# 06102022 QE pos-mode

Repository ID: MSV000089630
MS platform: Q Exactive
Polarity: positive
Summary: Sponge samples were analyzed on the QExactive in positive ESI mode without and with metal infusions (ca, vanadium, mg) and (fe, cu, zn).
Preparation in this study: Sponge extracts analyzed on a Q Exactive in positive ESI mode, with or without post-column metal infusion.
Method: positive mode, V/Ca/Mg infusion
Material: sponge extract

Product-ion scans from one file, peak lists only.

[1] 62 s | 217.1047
{"productMz": [80.9480,84.9598,90.9767,102.9703,120.9811,188.9559,206.9662,209.9269,211.9532,217.1048], "RelativeIntensity": [65,100,18,17,6,14,12,14,13,87]}

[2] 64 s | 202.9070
{"productMz": [82.0139,100.0244,118.0351,128.9510,130.9668,148.9775,179.9813,192.9229,197.9921,202.9071], "RelativeIntensity": [21,82,11,5,5,4,100,14,56,16]}

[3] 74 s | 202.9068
{"productMz": [82.0139,84.9599,100.0244,118.0351,143.9972,162.0072,179.9812,192.9227,197.9921,202.9070], "RelativeIntensity": [18,18,79,14,8,15,100,19,52,18]}

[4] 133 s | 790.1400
{"productMz": [234.0075,252.0179,260.9941,409.0346,437.0301,455.0396,577.0770,595.0861,604.0893,744.1332], "RelativeIntensity": [78,100,19,17,18,50,27,10,10,14]}

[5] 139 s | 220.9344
{"productMz": [82.0139,90.9767,100.0244,118.0350,174.9380,179.9813,192.9486,197.9920,202.9974], "RelativeIntensity": [3,100,9,5,5,28,3,21,3]}

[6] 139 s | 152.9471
{"productMz": [84.0115,88.9903,102.0220,107.0010,112.0064,120.0326,125.0116,129.0206,130.0170,148.0274], "RelativeIntensity": [13,11,48,23,17,7,2,3,100,8]}

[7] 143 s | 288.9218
{"productMz": [84.9597,90.9767,206.9225,220.9346,224.8969,224.9322,237.9085,242.9067,242.9500,260.9618], "RelativeIntensity": [5,100,3,43,7,9,6,12,4,4]}

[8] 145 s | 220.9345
{"productMz": [82.0140,90.9767,100.0245,118.0351,174.9382,179.9814,192.9486,197.9922,202.9975,216.0024], "RelativeIntensity": [3,100,9,5,4,25,3,19,2,2]}

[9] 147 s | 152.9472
{"productMz": [84.0115,88.9903,102.0220,107.0010,112.0064,120.0327,129.0208,130.0171,148.0275], "RelativeIntensity": [12,11,48,22,16,7,3,100,8]}

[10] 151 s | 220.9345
{"productMz": [82.0138,90.9767,100.0244,118.0350,174.9382,179.9813,192.9489,197.9921,202.9969,216.0022], "RelativeIntensity": [3,100,9,5,4,26,3,19,2,2]}

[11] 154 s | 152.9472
{"productMz": [82.9333,84.0114,88.9903,102.0220,107.0010,112.0064,120.0327,129.0205,130.0170,148.0274], "RelativeIntensity": [2,11,11,49,22,17,7,3,100,7]}

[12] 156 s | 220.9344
{"productMz": [82.0139,90.9767,100.0244,118.0351,174.9379,179.9814,192.9487,197.9921,202.9976,216.0023], "RelativeIntensity": [3,100,10,5,4,28,3,19,3,2]}

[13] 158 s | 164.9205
{"productMz": [82.9333,101.0084,118.9548,119.0192,124.0246,141.9706,142.0352,160.0455,164.9206], "RelativeIntensity": [10,4,6,16,3,100,32,4,83]}

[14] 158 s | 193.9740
{"productMz": [82.9333,118.9545,130.0169,135.0442,141.9706,142.9784,147.9573,152.9625,156.9573,170.9730], "RelativeIntensity": [19,11,34,17,51,43,8,11,10,100]}

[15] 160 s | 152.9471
{"productMz": [84.0115,88.9903,102.0220,107.0010,112.0064,120.0327,125.0117,130.0170,148.0273], "RelativeIntensity": [11,12,49,22,16,7,2,100,10]}

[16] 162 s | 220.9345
{"productMz": [82.0138,90.9766,100.0243,118.0351,174.9375,179.9812,192.9483,197.9920,202.9974], "RelativeIntensity": [3,100,12,6,4,33,3,29,3]}

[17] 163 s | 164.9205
{"productMz": [82.9333,101.0084,118.9544,119.0191,123.0804,124.0246,141.9706,142.0351,160.0458,164.9205], "RelativeIntensity": [9,3,6,15,4,3,100,26,3,96]}

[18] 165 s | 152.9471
{"productMz": [84.0114,88.9903,102.0220,107.0010,111.0807,112.0063,120.0327,129.0204,130.0170,148.0275], "RelativeIntensity": [11,10,48,22,2,15,7,3,100,9]}

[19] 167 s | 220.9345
{"productMz": [82.0139,90.9767,100.0244,118.0350,174.9373,179.9813,192.9491,197.9921,202.9974,216.0022], "RelativeIntensity": [4,100,15,9,4,40,3,31,4,3]}

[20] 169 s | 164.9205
{"productMz": [82.9333,101.0085,118.9546,119.0192,124.0245,137.0298,141.9706,142.0352,160.0458,164.9205], "RelativeIntensity": [8,3,5,14,3,2,87,27,2,100]}

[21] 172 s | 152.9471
{"productMz": [84.0115,88.9903,102.0220,107.0010,112.0064,120.0327,129.0206,130.0170,148.0274], "RelativeIntensity": [13,11,50,23,17,8,3,100,9]}

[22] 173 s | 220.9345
{"productMz": [82.0139,90.9767,100.0243,118.0350,174.9379,179.9813,192.9488,197.9921,202.9975,216.0023], "RelativeIntensity": [6,100,15,10,4,50,3,40,4,4]}

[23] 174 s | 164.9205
{"productMz": [82.9334,101.0084,118.9547,119.0192,137.0296,141.9706,142.0351,160.0453,164.9206], "RelativeIntensity": [7,2,4,12,2,82,21,2,100]}

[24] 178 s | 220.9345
{"productMz": [82.0138,90.9767,100.0244,118.0350,174.9375,179.9814,192.9481,197.9921,202.9973,216.0027], "RelativeIntensity": [5,100,21,10,4,54,4,43,5,5]}

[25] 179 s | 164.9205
{"productMz": [82.9333,101.0084,101.0257,118.9545,119.0191,124.0245,141.9706,142.0351,160.0454,164.9205], "RelativeIntensity": [8,4,2,5,12,2,83,21,2,100]}

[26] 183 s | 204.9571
{"productMz": [84.0114,87.0441,90.9766,100.0244,102.0219,120.0325,181.9783,199.9892], "RelativeIntensity": [5,2,100,8,21,4,31,18]}

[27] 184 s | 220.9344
{"productMz": [82.0139,90.9767,100.0244,118.0350,174.9378,179.9813,192.9485,197.9921,202.9971,216.0023], "RelativeIntensity": [6,100,19,12,4,61,3,45,5,4]}

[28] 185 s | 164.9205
{"productMz": [82.9334,101.0084,118.9542,119.0191,124.0243,137.0298,141.9706,142.0351,160.0453,164.9206], "RelativeIntensity": [7,2,4,12,2,2,70,21,2,100]}

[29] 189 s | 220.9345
{"productMz": [82.0139,90.9767,100.0243,118.0350,136.0457,174.9384,179.9813,197.9920,202.9975,216.0025], "RelativeIntensity": [5,100,20,11,3,5,61,50,5,5]}

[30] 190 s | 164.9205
{"productMz": [82.9333,101.0083,118.9546,119.0191,124.0245,137.0298,141.9706,142.0350,160.0454,164.9205], "RelativeIntensity": [6,2,5,12,1,2,68,22,2,100]}

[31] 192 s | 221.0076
{"productMz": [82.0139,90.9767,100.0244,118.0352,174.9376,179.9813,192.9487,197.9921,202.9976,216.0021], "RelativeIntensity": [7,100,22,13,4,63,3,46,6,5]}

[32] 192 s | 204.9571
{"productMz": [82.0139,84.0114,90.9767,100.0246,102.0221,120.0323,181.9783,199.9890], "RelativeIntensity": [2,5,100,7,18,4,29,20]}

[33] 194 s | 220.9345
{"productMz": [82.0139,90.9767,100.0244,118.0350,174.9377,179.9813,192.9485,197.9921,202.9976,216.0020], "RelativeIntensity": [7,100,23,13,4,68,4,51,6,6]}

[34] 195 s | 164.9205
{"productMz": [82.9333,101.0085,118.9546,119.0191,124.0245,141.9706,142.0352,160.0453,164.9206], "RelativeIntensity": [6,2,4,12,2,71,22,2,100]}

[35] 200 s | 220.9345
{"productMz": [82.0140,90.9767,100.0244,118.0351,174.9376,179.9813,192.9488,197.9920,202.9980,216.0020], "RelativeIntensity": [8,100,21,15,4,71,4,54,6,7]}

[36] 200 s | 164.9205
{"productMz": [82.9334,101.0082,118.9544,119.0191,124.0245,137.0295,141.9706,142.0351,160.0453,164.9206], "RelativeIntensity": [6,2,3,13,3,1,61,25,2,100]}

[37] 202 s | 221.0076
{"productMz": [82.0139,90.9766,100.0244,118.0350,136.0460,174.9371,179.9812,197.9920,202.9976,216.0024], "RelativeIntensity": [5,100,25,14,3,4,66,52,5,5]}

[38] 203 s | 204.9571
{"productMz": [84.0115,87.0441,90.9767,100.0245,102.0220,120.0327,181.9783,199.9890], "RelativeIntensity": [6,3,100,10,22,3,31,21]}

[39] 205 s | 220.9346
{"productMz": [82.0139,90.9767,100.0244,118.0350,136.0459,174.9384,179.9813,197.9921,202.9976,216.0019], "RelativeIntensity": [7,100,25,15,4,5,68,52,6,6]}

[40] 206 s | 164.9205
{"productMz": [82.9334,101.0081,101.0254,118.9547,119.0192,124.0242,141.9707,142.0352,160.0457,164.9207], "RelativeIntensity": [6,2,1,4,11,2,62,22,2,100]}

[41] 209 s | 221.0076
{"productMz": [82.0139,90.9767,100.0244,118.0350,136.0461,174.9382,179.9813,197.9921,202.9974,216.0025], "RelativeIntensity": [6,100,21,12,3,5,67,47,7,7]}

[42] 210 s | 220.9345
{"productMz": [82.0139,90.9767,100.0244,118.0350,136.0461,174.9377,179.9813,197.9921,202.9976,216.0019], "RelativeIntensity": [7,100,21,14,3,5,65,54,5,6]}

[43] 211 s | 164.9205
{"productMz": [82.9334,101.0085,101.0252,118.9546,119.0192,124.0246,141.9706,142.0352,160.0453,164.9206], "RelativeIntensity": [7,3,2,4,12,2,75,22,2,100]}

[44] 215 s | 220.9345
{"productMz": [82.0139,90.9767,100.0244,118.0351,136.0460,174.9388,179.9814,197.9921,202.9979,216.0025], "RelativeIntensity": [7,100,24,15,4,6,65,55,7,8]}

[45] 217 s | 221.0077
{"productMz": [82.0139,90.9767,100.0243,118.0351,174.9380,179.9813,192.9490,197.9922,202.9973,216.0028], "RelativeIntensity": [7,100,24,12,5,67,4,53,6,7]}

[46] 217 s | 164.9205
{"productMz": [82.9333,101.0085,118.9546,119.0192,124.0247,137.0299,141.9706,142.0351,160.0455,164.9206], "RelativeIntensity": [6,2,4,12,2,2,61,22,2,100]}

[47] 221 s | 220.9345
{"productMz": [82.0138,90.9766,100.0243,118.0350,174.9378,179.9812,192.9489,197.9919,202.9973,216.0025], "RelativeIntensity": [7,100,27,16,6,71,4,54,6,6]}

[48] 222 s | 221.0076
{"productMz": [82.0139,90.9767,100.0245,118.0352,136.0459,174.9380,179.9814,197.9922,202.9980,216.0024], "RelativeIntensity": [8,100,23,17,4,4,67,57,6,8]}

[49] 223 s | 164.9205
{"productMz": [82.9334,101.0083,118.9547,119.0192,124.0246,137.0304,141.9706,142.0352,160.0457,164.9206], "RelativeIntensity": [7,3,4,12,2,3,82,26,3,100]}

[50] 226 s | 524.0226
{"productMz": [90.9767,202.0476,209.9739,212.0297,337.9692,456.0353,478.0172], "RelativeIntensity": [12,2,3,2,2,100,82]}

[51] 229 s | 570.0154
{"productMz": [80.9480,91.8888,238.9992,454.0370,455.0390,456.0354,472.0268,524.0127,542.0223,551.9805], "RelativeIntensity": [3,3,3,23,4,100,3,9,12,3]}

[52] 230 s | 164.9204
{"productMz": [82.9334,101.0085,101.0252,118.9545,119.0191,124.0249,141.9706,142.0352,160.0453,164.9206], "RelativeIntensity": [9,3,3,5,15,2,87,25,2,100]}

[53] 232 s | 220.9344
{"productMz": [82.0140,90.9767,100.0244,118.0351,136.0462,174.9378,179.9814,197.9922,202.9974,216.0020], "RelativeIntensity": [8,100,21,14,4,5,67,51,7,6]}

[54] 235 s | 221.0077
{"productMz": [82.0139,90.9767,100.0243,118.0350,136.0460,174.9383,179.9813,197.9920,202.9973,216.0026], "RelativeIntensity": [8,100,26,14,4,4,69,51,6,5]}

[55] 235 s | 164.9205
{"productMz": [82.9334,101.0084,118.9547,119.0192,124.0247,141.9706,142.0352,160.0455,164.9206], "RelativeIntensity": [10,2,6,12,3,100,24,3,96]}

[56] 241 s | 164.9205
{"productMz": [82.9334,118.9546,119.0191,141.9706,142.0352,160.0459,164.9206], "RelativeIntensity": [10,6,8,100,16,2,63]}

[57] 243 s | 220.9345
{"productMz": [82.0139,90.9767,100.0244,118.0350,174.9382,179.9812,192.9495,197.9920,202.9971,216.0022], "RelativeIntensity": [6,100,20,13,4,55,4,45,5,6]}

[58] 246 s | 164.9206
{"productMz": [82.9334,118.9546,119.0191,141.9707,142.0352,164.9207], "RelativeIntensity": [10,5,6,100,13,46]}

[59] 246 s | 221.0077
{"productMz": [82.0139,90.9767,100.0244,118.0350,174.9376,179.9813,192.9484,197.9921,202.9975,216.0023], "RelativeIntensity": [6,100,18,14,5,57,3,44,5,7]}

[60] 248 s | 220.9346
{"productMz": [82.0139,90.9767,100.0244,118.0351,174.9376,179.9813,192.9490,197.9921,202.9971,216.0025], "RelativeIntensity": [6,100,18,14,5,57,4,48,4,7]}
